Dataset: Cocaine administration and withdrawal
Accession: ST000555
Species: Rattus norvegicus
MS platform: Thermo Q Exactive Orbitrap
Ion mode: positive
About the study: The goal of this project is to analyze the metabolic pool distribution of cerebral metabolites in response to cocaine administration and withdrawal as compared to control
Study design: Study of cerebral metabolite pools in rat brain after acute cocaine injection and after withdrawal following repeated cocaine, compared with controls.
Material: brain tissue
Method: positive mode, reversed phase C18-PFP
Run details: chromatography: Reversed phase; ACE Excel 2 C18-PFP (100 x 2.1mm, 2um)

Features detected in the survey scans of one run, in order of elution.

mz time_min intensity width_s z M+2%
146.2 0.53 8.7e5 4 - -
121.1 0.54 1.8e5 4 - -
150.9 0.55 3.5e6 3 1 17
218.8 0.55 1.5e6 3 - -
136.9 0.55 1.0e6 3 - -
138.9 0.55 5.8e5 3 1 -
164.8 0.55 5.7e5 3 - -
219.9 0.55 4.4e5 3 - -
119.1 0.55 3.5e5 3 - -
166.1 0.55 3.0e5 3 - -
138.1 0.55 2.9e5 3 - -
178.9 0.55 2.5e5 3 - -
234.7 0.55 2.4e5 3 1 -
123.0 0.56 8.0e6 4 1 14
105.1 0.56 1.5e6 4 1 -
166.9 0.56 5.3e5 4 - -
232.8 0.56 2.4e5 3 - -
89.2 0.56 1.5e5 3 - -
220.9 0.56 4.8e5 4 1 -
103.3 0.56 4.3e5 3 - -
133.0 0.56 4.3e5 4 1 -
147.2 0.58 2.0e6 2 1 9
107.1 0.61 5.9e5 3 - -
274.9 0.61 2.8e5 2 - -
207.0 0.61 2.8e5 2 - -
342.8 0.61 2.1e5 2 - -
494.7 0.61 2.0e5 2 - -
326.9 0.61 1.7e5 2 - -
562.7 0.61 1.7e5 2 1 -
191.0 0.62 4.9e5 3 1 16
168.9 0.62 4.4e5 3 - -
358.8 0.62 1.6e5 2 - -
510.6 0.62 1.5e5 3 1 -
213.1 0.63 5.0e5 1 - -
194.1 0.63 3.8e5 2 - -
175.2 0.63 9.3e6 1 1 -
156.1 0.63 1.9e6 1 1 -
164.1 0.63 2.6e5 1 - -
180.2 0.63 1.5e5 2 - -
104.2 0.64 1.4e6 2 1 -
